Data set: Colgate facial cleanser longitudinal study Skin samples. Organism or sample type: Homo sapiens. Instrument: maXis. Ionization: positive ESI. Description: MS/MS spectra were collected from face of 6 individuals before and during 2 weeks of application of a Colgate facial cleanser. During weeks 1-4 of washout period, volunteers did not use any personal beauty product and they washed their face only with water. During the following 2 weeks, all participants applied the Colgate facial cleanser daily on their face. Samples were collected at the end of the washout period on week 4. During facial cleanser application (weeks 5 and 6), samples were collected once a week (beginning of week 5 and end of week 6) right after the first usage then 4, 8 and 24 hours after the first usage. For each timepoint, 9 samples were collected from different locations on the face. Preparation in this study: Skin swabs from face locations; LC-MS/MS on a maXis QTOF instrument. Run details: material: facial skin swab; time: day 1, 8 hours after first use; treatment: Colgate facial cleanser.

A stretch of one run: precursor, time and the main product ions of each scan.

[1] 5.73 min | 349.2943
'89.057': 394, '89.088': 266, '103.074': 660, '133.081': 574, '145.097': 521, '159.120': 660, '165.089': 543, '165.124': 170, '171.127': 745, '177.079': 649, '177.109': 383, '185.132': 681, '195.123': 1000, '220.211': 351, '227.078': 596, '237.219': 436, '238.736': 138, '252.185': 681, '259.150': 489, '269.176': 298, '279.176': 436, '285.181': 223, '290.863': 457, '291.247': 532, '302.072': 330, '302.177': 340, '305.269': 330, '311.258': 426, '312.230': 436, '315.193': 457, '330.272': 447, '333.169': 596, '347.173': 532, '347.220': 617

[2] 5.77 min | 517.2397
'97.100': 437, '109.096': 461, '113.065': 394, '118.078': 406, '175.072': 443, '177.096': 388, '183.120': 424, '184.079': 473, '189.126': 545, '191.109': 933, '199.112': 382, '215.108': 394, '233.130': 600, '237.115': 491, '251.175': 437, '261.033': 449, '261.187': 412, '268.110': 455, '281.198': 400, '283.189': 461, '285.147': 394, '299.122': 388, '304.210': 376, '351.190': 424, '359.232': 1000, '397.284': 873, '397.322': 406, '413.317': 388, '419.227': 406, '437.282': 376, '473.232': 455, '499.336': 540, '500.352': 400, '515.256': 612, '515.302': 576, '515.347': 667

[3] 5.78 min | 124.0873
'124.050': 231, '124.086': 1000, '124.277': 41

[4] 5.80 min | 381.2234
'91.049': 100, '95.049': 132, '116.067': 141, '125.128': 145, '157.095': 178, '161.096': 152, '163.147': 128, '165.095': 161, '169.153': 95, '179.090': 95, '179.143': 104, '181.096': 182, '207.133': 156, '211.137': 124, '222.124': 161, '232.205': 106, '235.122': 104, '247.089': 111, '267.070': 141, '273.099': 115, '279.130': 111, '280.149': 93, '303.174': 165, '320.177': 82, '332.205': 102, '336.247': 72, '339.153': 87, '345.277': 89, '361.280': 161, '363.269': 115, '363.311': 121, '364.285': 100, '365.203': 82, '379.251': 516, '379.338': 74, '381.223': 1000

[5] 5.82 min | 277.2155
'95.087': 83, '101.057': 35, '105.067': 87, '121.112': 109, '135.130': 90, '143.072': 110, '145.098': 114, '157.102': 125, '161.095': 192, '161.147': 107, '163.151': 62, '171.126': 272, '171.154': 62, '175.115': 157, '181.169': 99, '184.165': 70, '193.121': 62, '195.201': 82, '207.168': 92, '217.194': 99, '218.133': 85, '218.199': 72, '222.162': 77, '228.104': 68, '233.142': 107, '235.163': 137, '243.218': 110, '257.215': 25, '259.189': 82, '259.212': 179, '260.200': 149, '275.189': 35, '275.314': 78, '277.217': 1000

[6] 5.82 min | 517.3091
'89.060': 123, '113.061': 41, '124.988': 35, '133.084': 59, '149.059': 295, '150.064': 33, '155.183': 47, '167.113': 32, '177.109': 159, '179.107': 40, '185.045': 39, '193.085': 89, '211.176': 35, '233.102': 37, '243.241': 88, '257.063': 41, '261.133': 49, '264.174': 33, '283.174': 191, '284.174': 37, '287.260': 50, '290.109': 40, '301.170': 43, '307.118': 77, '307.166': 35, '309.269': 36, '317.216': 41, '352.257': 32, '355.104': 37, '363.216': 43, '437.346': 1000, '438.343': 240, '442.277': 39, '455.384': 37, '515.302': 81, '515.381': 50

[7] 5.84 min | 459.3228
'101.075': 531, '111.040': 563, '120.088': 854, '122.103': 531, '165.095': 542, '181.085': 636, '181.129': 677, '194.120': 667, '203.110': 646, '217.175': 1000, '222.912': 656, '237.162': 552, '259.162': 490, '259.239': 521, '262.135': 594, '263.130': 677, '263.232': 917, '267.180': 479, '271.184': 448, '290.160': 604, '293.183': 469, '309.665': 458, '317.112': 500, '326.306': 542, '331.226': 594, '337.254': 677, '353.155': 448, '380.195': 437, '381.279': 563, '385.260': 750, '391.235': 625, '398.293': 490, '415.295': 542, '426.354': 500, '433.308': 437, '457.262': 604

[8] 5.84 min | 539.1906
'95.048': 10, '109.105': 10, '113.102': 11, '123.044': 9, '135.120': 10, '141.091': 8, '143.105': 8, '153.084': 9, '154.124': 11, '155.103': 9, '157.086': 19, '157.110': 9, '167.108': 8, '192.150': 8, '193.135': 10, '205.096': 8, '205.122': 9, '227.127': 16, '235.137': 12, '243.162': 9, '251.131': 9, '280.198': 11, '283.161': 9, '285.207': 9, '297.200': 11, '313.160': 9, '331.187': 12, '342.271': 8, '347.113': 11, '417.161': 12, '459.335': 290, '460.335': 56, '461.336': 19, '537.293': 10, '537.332': 11, '539.192': 1000

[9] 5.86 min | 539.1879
'93.071': 52, '95.082': 55, '125.094': 52, '127.076': 100, '133.084': 58, '149.100': 52, '151.067': 59, '157.095': 68, '163.103': 55, '167.109': 50, '184.075': 63, '185.127': 51, '189.117': 52, '195.141': 67, '221.139': 73, '227.116': 49, '235.159': 51, '246.106': 59, '259.149': 52, '261.228': 58, '267.158': 142, '287.181': 50, '291.196': 52, '293.184': 75, '299.276': 56, '303.237': 73, '331.238': 57, '347.084': 51, '347.109': 55, '423.271': 50, '425.209': 55, '459.324': 147, '460.378': 74, '519.482': 79, '521.319': 106, '539.183': 1000

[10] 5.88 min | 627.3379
'107.073': 42, '111.085': 28, '119.093': 26, '131.093': 21, '149.100': 22, '187.033': 24, '215.159': 26, '230.125': 26, '240.145': 23, '251.183': 22, '255.236': 27, '256.244': 23, '257.166': 21, '260.140': 23, '272.239': 25, '278.196': 22, '280.240': 22, '281.013': 22, '282.188': 28, '305.201': 40, '311.220': 22, '332.170': 22, '353.276': 22, '355.207': 22, '355.249': 38, '363.218': 25, '547.349': 361, '547.400': 1000, '548.357': 240, '548.404': 356, '549.356': 37, '549.401': 60, '611.381': 25, '624.047': 25, '625.332': 30, '625.377': 27

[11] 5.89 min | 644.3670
'95.084': 155, '108.049': 146, '115.072': 127, '139.111': 98, '161.126': 98, '167.069': 111, '171.102': 97, '177.107': 105, '180.098': 105, '215.171': 103, '257.206': 113, '271.169': 120, '279.225': 98, '291.156': 101, '294.223': 116, '295.194': 127, '296.136': 141, '297.234': 127, '299.205': 100, '315.150': 124, '315.193': 133, '328.246': 101, '349.196': 162, '357.285': 103, '437.293': 103, '445.253': 144, '456.311': 100, '457.266': 101, '547.380': 1000, '548.380': 304, '566.352': 103, '591.343': 111, '610.362': 105, '629.379': 109, '641.339': 120, '641.401': 168

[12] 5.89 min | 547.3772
'99.087': 291, '109.102': 328, '123.081': 307, '141.124': 339, '147.122': 291, '163.077': 349, '164.084': 291, '165.121': 286, '167.098': 492, '179.109': 360, '182.093': 281, '183.108': 323, '184.071': 365, '187.078': 270, '187.116': 413, '192.157': 323, '201.163': 317, '229.918': 281, '233.069': 370, '249.152': 582, '257.197': 466, '261.143': 275, '307.162': 270, '317.209': 413, '355.284': 370, '361.262': 307, '364.277': 275, '377.173': 312, '389.202': 386, '397.288': 281, '399.151': 296, '406.256': 349, '431.266': 275, '460.255': 270, '529.299': 339, '545.347': 1000

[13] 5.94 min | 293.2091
'115.078': 87, '131.082': 109, '137.062': 87, '143.100': 117, '145.099': 103, '150.133': 141, '157.117': 98, '173.117': 90, '177.163': 35, '179.145': 95, '195.097': 89, '205.153': 78, '217.193': 122, '227.175': 129, '239.044': 57, '248.156': 92, '275.201': 383, '276.199': 81, '276.892': 17, '277.219': 70, '280.231': 95, '291.192': 219, '293.206': 1000

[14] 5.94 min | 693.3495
'109.102': 277, '143.108': 323, '148.115': 213, '157.123': 227, '161.087': 203, '165.089': 330, '172.117': 240, '181.159': 223, '209.158': 230, '223.171': 317, '241.123': 270, '245.112': 197, '280.175': 273, '289.181': 233, '303.085': 207, '303.120': 197, '337.194': 237, '343.286': 193, '351.136': 197, '361.238': 243, '363.193': 207, '366.136': 223, '441.206': 213, '469.241': 203, '469.340': 454, '517.278': 230, '521.337': 263, '531.358': 267, '547.366': 227, '613.443': 510, '658.449': 387, '690.435': 273, '691.376': 380, '691.411': 480, '691.657': 233, '693.343': 1000

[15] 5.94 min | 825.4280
'99.039': 35, '187.103': 34, '191.140': 34, '195.115': 40, '200.208': 35, '221.114': 35, '221.135': 39, '239.091': 40, '287.146': 35, '344.235': 35, '345.186': 42, '358.198': 39, '401.184': 35, '415.270': 35, '480.304': 39, '511.328': 35, '521.153': 39, '528.277': 35, '705.474': 155, '706.478': 61, '721.459': 37, '724.488': 60, '725.475': 52, '745.501': 47, '746.518': 53, '747.537': 38, '788.454': 37, '821.508': 34, '822.008': 61, '822.436': 51, '822.535': 32, '823.001': 40, '823.372': 34, '823.428': 42, '823.511': 54, '825.425': 1000

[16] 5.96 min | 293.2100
'113.103': 99, '121.100': 105, '127.082': 74, '135.117': 107, '149.136': 75, '167.104': 79, '177.003': 70, '187.100': 74, '189.159': 74, '199.152': 57, '208.136': 71, '209.148': 57, '215.148': 60, '217.146': 52, '229.092': 50, '231.173': 71, '234.148': 63, '241.169': 91, '256.180': 66, '257.160': 75, '265.229': 54, '271.137': 81, '275.200': 117, '276.201': 107, '277.215': 92, '291.242': 49, '293.206': 1000

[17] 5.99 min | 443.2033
'100.070': 70, '100.117': 125, '121.097': 60, '127.080': 56, '163.089': 62, '168.127': 61, '173.135': 59, '175.108': 71, '195.129': 170, '196.129': 75, '205.151': 65, '207.135': 113, '216.059': 83, '217.203': 65, '225.112': 76, '233.141': 57, '243.149': 67, '245.153': 69, '251.192': 72, '252.012': 91, '257.237': 57, '263.234': 60, '276.282': 65, '277.220': 63, '287.204': 63, '329.217': 69, '363.249': 60, '363.308': 1000, '364.337': 190, '365.309': 68, '367.211': 57, '424.353': 60, '425.279': 71, '427.308': 56, '441.272': 133, '443.202': 215

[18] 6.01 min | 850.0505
'154.993': 59, '170.114': 65, '176.166': 60, '185.111': 61, '187.147': 50, '201.095': 55, '209.131': 64, '245.927': 61, '246.906': 55, '248.921': 76, '299.917': 60, '348.974': 52, '350.229': 61, '385.284': 112, '427.212': 55, '463.268': 67, '469.957': 55, '471.956': 64, '471.979': 73, '520.226': 64, '521.185': 51, '543.960': 76, '564.050': 58, '583.962': 104, '655.951': 83, '655.988': 56, '675.977': 75, '676.027': 105, '677.965': 56, '807.999': 1000, '808.984': 155, '809.045': 109, '810.021': 69, '829.604': 63, '848.499': 77, '850.050': 346

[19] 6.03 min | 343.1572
'97.102': 102, '99.032': 102, '105.033': 226, '107.047': 98, '123.078': 120, '125.087': 82, '131.085': 80, '163.074': 1000, '163.118': 82, '164.080': 96, '178.079': 90, '192.107': 86, '203.140': 50, '209.109': 88, '231.055': 106, '233.147': 140, '240.229': 196, '265.200': 68, '265.309': 38, '277.202': 104, '281.225': 144, '283.232': 92, '285.213': 88, '287.223': 86, '295.203': 138, '295.223': 118, '309.293': 86, '323.310': 86, '324.288': 54, '325.309': 84, '340.209': 86, '341.230': 88

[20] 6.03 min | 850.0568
'139.066': 64, '159.081': 57, '165.100': 57, '183.100': 54, '201.136': 51, '227.204': 85, '227.924': 52, '228.217': 66, '232.917': 66, '247.930': 56, '279.178': 78, '295.118': 55, '299.926': 53, '301.187': 57, '310.916': 52, '339.158': 52, '357.208': 58, '431.952': 104, '451.979': 64, '471.959': 64, '496.325': 62, '505.338': 59, '531.250': 58, '543.964': 129, '563.954': 86, '573.491': 61, '635.975': 99, '655.969': 86, '665.363': 54, '675.972': 97, '808.009': 1000, '809.009': 198, '832.447': 59, '847.465': 78, '847.564': 57, '850.045': 476

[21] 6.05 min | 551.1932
'101.060': 30, '105.033': 131, '109.061': 37, '109.100': 67, '117.093': 38, '133.084': 50, '149.056': 1000, '150.066': 164, '177.165': 39, '183.106': 44, '191.100': 32, '193.086': 625, '194.097': 80, '211.093': 42, '221.223': 37, '225.159': 32, '237.112': 34, '261.126': 37, '321.258': 37, '323.262': 61, '325.206': 34, '341.102': 272, '359.107': 43, '385.120': 37, '385.328': 36, '399.192': 33, '435.145': 38, '442.323': 36, '449.354': 31, '513.353': 33, '533.388': 38, '535.343': 31, '535.387': 62, '548.338': 62, '549.334': 69, '549.379': 41

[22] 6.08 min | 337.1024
'95.087': 658, '125.094': 283, '135.114': 273, '139.014': 305, '182.127': 342, '183.097': 503, '187.143': 273, '191.107': 118, '229.199': 390, '246.996': 134, '257.029': 176, '257.099': 203, '277.223': 310, '287.140': 102, '290.223': 278, '291.129': 267, '295.208': 230, '301.134': 208, '303.183': 80, '304.196': 273, '305.162': 257, '309.220': 251, '313.091': 235, '319.227': 193, '321.208': 332, '321.251': 155, '335.210': 1000

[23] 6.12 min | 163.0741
'105.033': 333, '106.032': 21, '163.073': 1000

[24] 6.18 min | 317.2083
'105.037': 375, '149.060': 1000, '150.065': 452, '154.173': 294, '177.155': 355, '185.118': 375, '211.166': 355, '231.122': 249, '272.135': 299, '281.242': 167, '283.089': 167, '311.051': 213

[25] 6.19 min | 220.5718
'105.033': 1000, '106.034': 288, '160.989': 130, '163.074': 537, '212.984': 336, '215.026': 150

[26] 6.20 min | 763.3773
'86.096': 40, '113.059': 42, '163.116': 46, '185.122': 53, '191.150': 39, '207.138': 45, '213.130': 41, '226.159': 50, '239.140': 43, '251.131': 50, '283.013': 100, '311.164': 53, '321.146': 230, '356.262': 42, '365.134': 417, '366.134': 54, '367.154': 54, '385.256': 40, '411.246': 47, '419.187': 109, '419.293': 72, '421.236': 1000, '422.237': 159, '423.105': 44, '443.158': 45, '449.232': 52, '473.311': 44, '483.377': 43, '495.273': 54, '507.357': 60, '551.314': 53, '567.346': 63, '585.162': 46, '727.437': 46, '760.459': 49, '761.436': 62

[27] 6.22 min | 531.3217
'102.069': 411, '121.102': 464, '127.152': 457, '149.098': 503, '159.119': 391, '171.118': 609, '177.108': 1000, '181.121': 484, '189.077': 358, '193.114': 563, '201.165': 411, '209.128': 384, '217.202': 444, '221.188': 563, '223.147': 371, '228.133': 351, '246.138': 464, '265.188': 364, '297.123': 424, '305.186': 530, '317.173': 517, '327.210': 563, '328.204': 451, '353.224': 497, '361.262': 351, '370.253': 451, '387.298': 371, '394.208': 411, '397.236': 404, '405.282': 424, '413.254': 490, '414.298': 424, '415.288': 510, '514.330': 689, '528.331': 510, '529.328': 364

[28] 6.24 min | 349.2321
'85.061': 69, '111.077': 75, '119.090': 85, '134.097': 73, '135.032': 29, '173.126': 72, '189.123': 46, '189.176': 80, '209.118': 85, '211.163': 46, '213.160': 64, '218.158': 34, '235.125': 39, '239.966': 30, '252.164': 82, '262.146': 57, '277.191': 59, '278.151': 47, '289.197': 55, '301.067': 33, '303.135': 49, '312.192': 59, '313.212': 51, '314.258': 46, '331.266': 51, '333.267': 93, '347.195': 32, '347.231': 106, '349.233': 1000

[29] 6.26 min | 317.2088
'83.088': 68, '106.037': 35, '149.057': 189, '150.062': 140, '151.110': 52, '162.995': 50, '167.152': 79, '230.182': 43, '235.198': 32, '242.958': 43, '243.200': 57, '244.198': 48, '251.054': 53, '259.148': 30, '269.046': 31, '299.255': 56, '317.206': 1000

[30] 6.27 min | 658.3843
'124.121': 57, '125.059': 64, '133.093': 65, '137.136': 62, '161.116': 67, '165.090': 76, '177.114': 72, '181.092': 61, '185.074': 57, '213.120': 82, '246.108': 55, '251.125': 71, '289.153': 61, '291.230': 85, '293.185': 58, '301.196': 57, '319.187': 61, '327.190': 91, '330.211': 89, '331.176': 55, '335.263': 59, '349.234': 92, '359.246': 65, '365.130': 65, '399.291': 61, '449.756': 55, '453.333': 78, '561.393': 1000, '562.386': 106, '562.410': 143, '577.346': 71, '637.412': 60, '655.413': 182, '655.465': 61, '656.368': 85, '658.390': 88

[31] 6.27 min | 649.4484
'107.005': 63, '133.093': 78, '135.122': 73, '137.099': 51, '141.084': 56, '163.114': 57, '165.082': 52, '177.117': 56, '184.074': 83, '194.150': 62, '197.185': 61, '207.095': 54, '209.126': 56, '222.111': 73, '223.142': 53, '227.132': 54, '249.044': 56, '263.204': 61, '289.259': 56, '309.211': 59, '327.141': 54, '337.111': 114, '338.112': 73, '343.288': 57, '346.275': 56, '349.172': 88, '349.271': 65, '354.226': 59, '359.267': 54, '366.152': 83, '414.268': 51, '429.314': 51, '451.222': 61, '647.387': 68, '647.461': 116, '649.447': 1000

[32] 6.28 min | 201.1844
'81.067': 33, '89.061': 28, '95.086': 43, '97.100': 42, '101.062': 61, '111.077': 37, '115.056': 28, '116.000': 40, '117.092': 54, '181.152': 49, '185.138': 37, '201.182': 1000

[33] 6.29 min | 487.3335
'87.037': 190, '91.054': 204, '109.096': 198, '111.044': 417, '131.071': 224, '135.118': 190, '145.102': 145, '162.132': 145, '163.068': 213, '165.135': 159, '177.152': 159, '179.145': 167, '184.114': 159, '197.111': 145, '199.111': 153, '205.119': 210, '223.142': 235, '225.132': 173, '231.132': 145, '233.082': 153, '241.145': 164, '245.018': 195, '259.206': 176, '295.204': 161, '310.295': 218, '335.274': 156, '342.214': 159, '343.262': 176, '407.185': 170, '407.217': 142, '437.235': 184, '463.268': 142, '468.328': 145, '485.273': 147, '485.319': 632, '487.339': 1000

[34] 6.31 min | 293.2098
'91.047': 798, '135.121': 819, '159.108': 351, '165.104': 670, '167.146': 478, '177.122': 489, '187.095': 617, '189.129': 500, '213.171': 510, '231.135': 1000, '260.156': 564, '277.217': 776, '291.199': 691

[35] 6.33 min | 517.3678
'95.078': 23, '109.102': 27, '133.056': 27, '147.077': 23, '152.080': 35, '153.124': 26, '177.092': 26, '179.106': 26, '189.143': 22, '191.172': 24, '199.096': 26, '203.144': 28, '221.140': 31, '227.128': 26, '236.135': 37, '239.180': 40, '249.105': 23, '255.238': 21, '261.143': 22, '275.127': 21, '290.203': 21, '297.150': 23, '299.181': 23, '301.134': 34, '315.202': 24, '334.202': 22, '348.171': 21, '396.214': 23, '407.329': 21, '456.272': 26, '479.324': 21, '487.464': 32, '499.351': 23, '514.341': 64, '515.366': 155, '517.372': 1000

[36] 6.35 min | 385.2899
'135.109': 249, '147.079': 295, '181.114': 243, '225.106': 191, '226.201': 266, '257.191': 278, '263.196': 306, '267.191': 330, '267.222': 266, '273.080': 220, '273.196': 341, '275.192': 208, '277.225': 1000, '285.158': 301, '289.069': 243, '297.180': 150, '297.206': 173, '303.236': 220, '310.269': 116, '366.188': 330, '367.241': 98, '370.259': 278, '383.201': 422, '383.279': 919, '383.343': 202

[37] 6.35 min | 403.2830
'85.027': 541, '89.062': 440, '99.077': 302, '109.100': 415, '125.084': 352, '163.070': 660, '165.121': 428, '166.134': 270, '169.106': 340, '187.025': 390, '192.116': 472, '198.008': 308, '205.189': 321, '215.025': 201, '217.036': 333, '223.056': 314, '233.208': 377, '243.078': 377, '243.143': 509, '263.189': 233, '271.073': 251, '273.159': 226, '275.058': 377, '277.203': 359, '283.256': 314, '289.257': 446, '305.247': 359, '323.259': 409, '327.141': 314, '343.231': 239, '367.215': 503, '387.306': 516, '401.202': 277, '401.262': 855, '401.291': 396, '401.336': 1000

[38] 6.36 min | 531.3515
'93.071': 106, '123.080': 195, '125.090': 142, '129.098': 86, '131.067': 100, '138.098': 139, '158.087': 81, '162.129': 83, '181.116': 106, '183.139': 83, '185.133': 95, '214.123': 98, '221.166': 131, '227.104': 80, '249.155': 88, '265.151': 80, '267.207': 112, '279.216': 108, '280.157': 91, '281.105': 144, '313.204': 91, '323.275': 83, '326.241': 78, '333.192': 88, '335.214': 89, '353.229': 92, '358.303': 86, '378.287': 80, '389.267': 91, '415.250': 88, '415.283': 86, '491.323': 91, '497.327': 130, '529.346': 434, '529.797': 148, '531.355': 1000

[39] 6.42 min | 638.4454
'87.046': 240, '101.052': 269, '110.106': 264, '127.116': 223, '131.081': 306, '145.102': 281, '151.108': 240, '155.097': 335, '157.067': 281, '177.092': 252, '184.076': 1000, '199.122': 289, '207.114': 252, '219.145': 248, '221.139': 269, '229.123': 236, '232.136': 236, '251.123': 322, '277.215': 281, '303.233': 260, '313.181': 227, '319.196': 347, '337.113': 231, '338.115': 285, '339.213': 322, '342.208': 281, '348.218': 236, '381.108': 360, '391.196': 252, '449.299': 306, '451.324': 339, '456.371': 298, '503.316': 248, '531.382': 231, '636.400': 264, '638.445': 421

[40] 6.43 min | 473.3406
'121.100': 77, '126.030': 60, '133.088': 84, '136.043': 70, '139.109': 62, '153.093': 82, '173.073': 67, '174.114': 65, '175.110': 115, '182.115': 61, '183.137': 58, '203.138': 60, '209.099': 73, '235.170': 68, '237.101': 65, '237.170': 78, '239.157': 61, '267.121': 71, '272.113': 76, '273.186': 56, '324.334': 59, '331.244': 95, '333.264': 62, '334.290': 72, '337.106': 71, '341.266': 56, '347.151': 59, '356.280': 65, '377.327': 176, '406.197': 79, '407.286': 68, '470.319': 97, '471.289': 73, '471.345': 196, '471.384': 109, '473.340': 1000
